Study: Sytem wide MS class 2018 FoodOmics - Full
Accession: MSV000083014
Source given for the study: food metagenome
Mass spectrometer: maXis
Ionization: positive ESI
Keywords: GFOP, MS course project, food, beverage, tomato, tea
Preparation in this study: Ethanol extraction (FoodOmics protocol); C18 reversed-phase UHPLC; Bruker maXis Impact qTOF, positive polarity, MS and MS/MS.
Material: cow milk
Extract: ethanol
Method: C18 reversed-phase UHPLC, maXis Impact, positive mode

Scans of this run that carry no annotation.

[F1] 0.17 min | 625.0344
393.9706[3],477.9894[5],540.0057[12],558.0167[5],622.0290[100],623.0321[17]

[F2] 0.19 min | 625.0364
477.9882[5],540.0057[11],558.0158[4],622.0287[100],623.0314[18]

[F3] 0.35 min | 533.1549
170.0323[3],182.0345[13],191.0388[36],192.0406[3],195.0864[4],200.0439[29],209.0513[4],242.0490[4],251.0584[5],254.0544[6],263.0582[25],272.0655[47],279.0374[13],281.0705[28],321.0475[15],323.0835[5],332.0874[6],344.0858[19],353.0910[40],362.0974[100],363.0615[5],363.1013[9],364.0941[4],381.0705[5],423.0826[3]

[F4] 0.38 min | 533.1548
182.0346[8],191.0397[34],192.0382[3],200.0437[19],261.0278[9],263.0608[27],272.0635[28],279.0379[14],281.0693[25],321.0505[12],344.0862[10],353.0919[41],362.0961[100],363.0993[14],381.0674[5]

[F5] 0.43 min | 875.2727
362.0970[100],363.1005[11],533.1536[10],533.6520[4]

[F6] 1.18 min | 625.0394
477.9893[5],540.0057[11],558.0162[4],622.0288[100],623.0319[17]

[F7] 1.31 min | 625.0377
477.9883[5],540.0059[11],558.0164[4],622.0292[100],623.0317[18]

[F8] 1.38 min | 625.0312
477.9889[4],540.0056[11],558.0161[4],622.0289[100],623.0321[17]

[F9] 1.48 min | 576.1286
105.0336[21],174.0254[11],180.0625[9],192.0325[26],210.0429[39],211.0461[4],218.0119[34],228.0536[32],236.0234[61],237.0253[13],254.0326[100],255.0346[10],272.0421[18],309.0918[6],327.1006[30],328.1065[6],345.1114[19],353.0811[10],358.0582[9],371.0907[9],372.0941[4],397.0706[41],398.0760[11],415.0809[86],416.0848[19],453.0288[8],510.0498[9]

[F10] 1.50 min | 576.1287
105.0316[10],174.0238[6],180.0634[10],192.0332[27],210.0430[31],211.0470[4],218.0116[20],228.0547[22],236.0218[58],254.0331[100],255.0359[12],272.0442[20],309.0923[5],327.1026[35],328.1052[7],345.1111[20],346.1155[4],353.0791[7],358.0580[7],371.0889[7],397.0709[45],398.0730[10],415.0805[76],416.0797[13],417.0876[4],453.0291[4],471.0383[4],510.0528[9]

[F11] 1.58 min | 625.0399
477.9893[5],540.0055[12],558.0163[4],622.0287[100],623.0315[18]

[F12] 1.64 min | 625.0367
477.9891[4],540.0054[11],558.0160[4],622.0289[100],623.0320[17]

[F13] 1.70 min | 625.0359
475.9949[3],477.9897[5],540.0057[13],558.0168[4],622.0287[100],623.0313[17]

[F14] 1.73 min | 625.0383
477.9892[4],540.0058[11],558.0171[4],622.0289[100],623.0316[17]

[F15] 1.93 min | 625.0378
477.9893[5],540.0056[12],558.0167[4],622.0289[100],623.0315[18]

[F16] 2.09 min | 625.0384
477.9887[4],540.0052[11],558.0161[4],622.0289[100],623.0317[18]

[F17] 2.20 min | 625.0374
477.9883[4],540.0064[11],558.0169[4],622.0288[100],623.0322[18]

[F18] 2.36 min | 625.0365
477.9888[4],540.0055[11],558.0163[4],622.0291[100],623.0321[18]

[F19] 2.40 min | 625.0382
477.9889[5],540.0058[12],558.0163[4],622.0288[100],623.0317[18]

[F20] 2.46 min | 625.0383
393.9704[3],477.9904[5],540.0065[12],558.0172[4],622.0291[100],623.0318[18]

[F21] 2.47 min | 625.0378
477.9885[4],540.0065[12],558.0171[4],622.0291[100],623.0317[18]

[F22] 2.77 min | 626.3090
456.9877[3],478.9915[4],541.0096[11],559.0176[5],622.0303[6],623.0325[100],624.0339[25]

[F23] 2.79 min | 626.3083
477.9905[3],478.9946[5],541.0072[12],542.0089[3],559.0201[5],622.0266[7],623.0317[100],624.0336[30]

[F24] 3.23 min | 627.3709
197.1291[5],415.9887[5],542.0132[16],622.0156[6],624.0324[100],625.0448[12],627.3668[6]

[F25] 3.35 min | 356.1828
86.0983[8],104.1077[19],124.9995[32],173.1182[15],184.0729[100],185.0748[8],338.1700[4]

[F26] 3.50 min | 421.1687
214.0591[4],216.1109[9],241.0724[16],242.0778[9],243.0857[6],260.1037[10],287.1130[100],288.1150[18],421.1699[34]

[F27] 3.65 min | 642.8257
70.0656[5],72.0812[4],87.0553[3],127.0873[5],148.0614[5],155.0825[21],156.0841[4],205.0829[8],241.1262[3],284.1276[3],302.1333[100],303.1370[18],304.1383[4],401.2040[3],528.2751[11],529.2791[4],602.0249[6],629.3270[6],640.2952[6]

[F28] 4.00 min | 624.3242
475.9933[3],477.9897[5],540.0062[12],558.0172[4],622.0291[100]

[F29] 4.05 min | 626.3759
478.9916[4],541.0083[10],559.0178[4],622.0308[4],623.0330[100],624.0340[25]

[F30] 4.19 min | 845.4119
70.0664[11],104.0517[4],129.1012[4],159.0907[7],183.1480[100],184.1505[13],188.0713[20],205.0960[17],206.0999[4],211.1431[58],212.1469[5],268.1663[13],318.1800[16],355.1996[7],415.2339[74],416.2368[16],417.2406[4],484.2409[8],546.2797[5],629.2924[4],678.3099[5],686.8258[5],729.3683[6],743.3690[13],743.8715[6],744.3699[5],814.3656[4],845.4129[77]

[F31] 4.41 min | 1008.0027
70.0663[6],183.1488[24],211.1441[37],212.1002[17],309.1584[6],318.1797[10],325.1891[9],342.1887[7],377.2192[6],415.2324[50],416.2362[14],422.2363[7],535.3205[9],845.9070[5],951.4569[7],951.9529[6],999.4919[10],1007.9996[100]

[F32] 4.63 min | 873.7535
70.0662[10],146.0611[8],159.0904[11],183.1492[53],185.0919[9],188.0707[81],189.0733[11],205.0973[49],206.0988[8],211.1437[44],212.1026[20],229.1510[9],318.1837[12],415.2337[100],416.2400[20],462.2373[10],490.2281[8],534.2219[20],556.2900[13],587.2474[8],605.2616[20],606.2582[9],690.3431[13],700.3318[13],718.3412[57],719.3478[21],720.3395[8],792.3566[7]

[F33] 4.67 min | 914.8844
70.0654[5],86.0980[21],157.1323[42],158.1390[5],183.1492[33],184.1533[5],185.0886[9],185.1270[35],203.1394[8],211.1443[23],213.1569[6],215.1400[5],284.1243[15],284.1595[6],298.2108[7],300.1190[4],300.1902[100],301.1919[19],383.2290[5],401.2397[4],413.2407[13],526.2407[5],747.3972[5],824.9294[4],859.4332[5],859.9428[6],860.4449[5],860.9306[4]

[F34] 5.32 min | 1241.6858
233.1282[37],261.1225[37],421.1722[49],441.3053[89],613.8002[41],649.3232[72],722.8541[54],730.9535[72],731.4519[69],734.3757[71],734.8766[43],742.4478[39],779.3982[40],807.9062[72],808.4130[60],864.4502[75],864.9532[68],920.9959[63],921.4939[59],921.9973[37],1046.0226[38],1094.6747[48],1131.0789[63],1131.5778[100],1132.0778[49],1151.6963[97],1152.6991[58],1241.6877[49]

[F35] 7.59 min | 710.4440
707.4336[3],710.4432[100]

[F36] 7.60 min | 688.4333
377.2227[3],688.4302[100]

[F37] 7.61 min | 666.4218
89.0600[2],133.0839[2],663.4069[2],663.9054[1],666.4175[100]

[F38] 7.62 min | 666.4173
177.1112[3],666.4162[100]

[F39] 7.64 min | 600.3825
133.0835[2],289.1642[1],333.1860[2],487.2813[2],546.3510[1],600.3771[100]

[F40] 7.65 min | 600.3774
597.3750[3],600.3769[100]

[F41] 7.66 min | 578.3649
133.0857[2],578.3659[100]

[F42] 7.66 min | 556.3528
133.0830[3],553.3389[4],553.8420[3],556.3507[100]

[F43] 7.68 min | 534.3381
531.3287[4],531.8299[4],534.3367[100]

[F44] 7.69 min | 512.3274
509.8115[8],512.3256[100]

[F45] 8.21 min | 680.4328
184.0701[5],680.4323[100]

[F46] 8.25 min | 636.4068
184.0734[4],519.2603[4],636.4064[100]

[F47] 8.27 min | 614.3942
177.1091[3],614.3921[100]

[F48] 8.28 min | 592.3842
184.0724[28],592.3779[100]

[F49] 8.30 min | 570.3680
570.3683[100],570.8670[63]

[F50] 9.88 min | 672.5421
124.9985[5],146.9815[4],184.0731[96],185.0753[5],224.2380[7],225.2396[3],236.2377[100],237.2424[9],238.2440[4],252.2666[3],254.2471[12],256.2639[4],264.2678[23],265.2763[6],282.2812[5],467.4087[4],474.4684[5],492.4746[24],493.4825[7],654.5311[4],655.5392[3]

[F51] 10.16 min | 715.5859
184.0724[6],252.2731[10],264.2699[26],518.4899[8],544.3628[5],571.4747[18],572.4792[7],715.5837[100]
